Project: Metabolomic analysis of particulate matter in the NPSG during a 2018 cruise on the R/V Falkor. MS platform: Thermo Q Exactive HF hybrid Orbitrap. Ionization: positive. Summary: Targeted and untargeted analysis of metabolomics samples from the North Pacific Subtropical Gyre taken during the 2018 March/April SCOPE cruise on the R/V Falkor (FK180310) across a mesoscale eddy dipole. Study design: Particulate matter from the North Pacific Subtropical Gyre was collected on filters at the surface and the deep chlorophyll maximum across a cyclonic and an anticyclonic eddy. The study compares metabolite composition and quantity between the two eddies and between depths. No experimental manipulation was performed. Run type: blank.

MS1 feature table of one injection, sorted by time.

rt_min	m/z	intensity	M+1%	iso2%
4.20	96.045	6.4e4	-	-
4.20	265.143	5.6e4	-	-
4.20	138.099	4.8e4	-	-
4.20	85.029	4.7e4	-	-
4.20	110.105	4.5e4	-	-
4.20	167.118	4.2e4	-	-
4.21	91.030	1.2e5	-	-
4.21	222.149	6.6e4	-	-
4.21	325.201	6.2e4	-	-
4.21	299.185	5.7e4	-	-
4.21	283.116	5.0e4	-	-
4.21	466.265	4.2e4	-	-
4.21	138.102	4.1e4	-	-
4.23	266.223	9.2e4	-	-
4.23	101.108	7.2e4	-	-
4.23	331.175	5.9e4	-	-
4.23	151.098	5.6e4	-	-
4.23	108.081	5.3e4	-	-
4.23	279.159	5.1e4	-	-
4.23	243.159	5.0e4	-	-
4.23	128.107	4.6e4	-	-
4.24	292.014	2.2e5	-	-
4.24	297.169	7.9e4	-	-
4.24	327.180	6.7e4	-	-
4.24	424.254	5.9e4	-	-
4.24	392.288	5.5e4	-	-
4.24	137.132	5.1e4	-	-
4.24	338.181	4.8e4	-	-
4.24	226.144	4.3e4	-	-
4.26	334.186	3.0e5	-	-
4.26	360.201	6.7e4	-	-
4.26	337.205	6.5e4	-	-
4.26	103.087	6.4e4	-	-
4.26	154.123	6.0e4	-	-
4.26	346.186	5.6e4	-	-
4.26	343.174	4.6e4	-	-
4.26	142.086	4.4e4	-	-
4.26	105.066	4.1e4	-	-
4.27	438.270	5.9e4	-	-
4.27	85.077	5.8e4	-	-
4.27	136.022	5.7e4	-	-
4.27	329.196	4.7e4	-	-
4.29	142.123	4.0e4	-	-
4.30	251.991	2.8e5	-	-
4.30	161.132	5.8e4	-	-
4.30	141.054	5.5e4	-	-
4.30	378.248	5.3e4	-	-
4.30	265.143	4.7e4	-	-
4.30	227.091	4.7e4	-	-
4.30	300.191	4.2e4	-	-
4.30	286.165	3.9e4	-	-
4.32	241.003	9.1e4	-	-
4.32	404.228	5.6e4	-	-
4.32	214.144	5.3e4	-	-
4.32	239.021	4.6e4	-	-
4.33	140.107	3.6e4	-	-
4.35	101.079	5.2e4	-	-
4.35	399.394	4.4e4	-	-
4.35	221.153	4.2e4	-	-
4.36	390.248	4.5e4	-	-
4.38	114.066	1.6e5	-	-
4.38	188.092	4.7e4	-	-
4.41	142.054	4.2e4	-	-
4.44	318.155	6.9e4	-	-
4.44	192.138	5.2e4	-	-
4.44	223.169	4.0e4	-	-
4.44	114.055	3.8e4	-	-
4.44	382.207	3.5e4	-	-
4.46	122.105	5.1e4	-	-
4.46	205.122	4.8e4	-	-
4.46	228.159	4.6e4	-	-
4.46	157.122	4.2e4	-	-
4.47	137.132	5.2e4	-	-
4.47	237.112	5.0e4	-	-
4.47	281.138	4.9e4	-	-
4.47	273.170	4.7e4	-	-
4.47	83.086	4.6e4	-	-
4.47	193.134	4.1e4	-	-
4.47	309.170	4.0e4	-	-
4.47	258.170	3.6e4	-	-
4.49	394.207	4.4e4	-	-
4.49	140.079	4.2e4	-	-
4.49	236.149	4.1e4	-	-
4.49	164.082	3.8e4	-	-
4.53	139.053	9.2e4	-	-
4.53	147.984	4.2e4	-	-
4.55	177.055	4.6e4	-	-
4.55	110.068	4.4e4	-	-
4.56	73.077	7.6e4	-	-
4.56	100.040	4.3e4	-	-
4.58	418.243	6.6e4	-	-
4.58	124.038	4.1e4	-	-
4.58	313.996	4.1e4	-	-
4.58	359.206	3.8e4	-	-
4.59	227.091	4.7e4	-	-
4.59	165.102	3.8e4	-	-
4.62	170.060	4.5e4	-	-
4.62	360.238	4.3e4	-	-
4.62	454.265	4.3e4	-	-
4.62	240.123	4.0e4	-	-
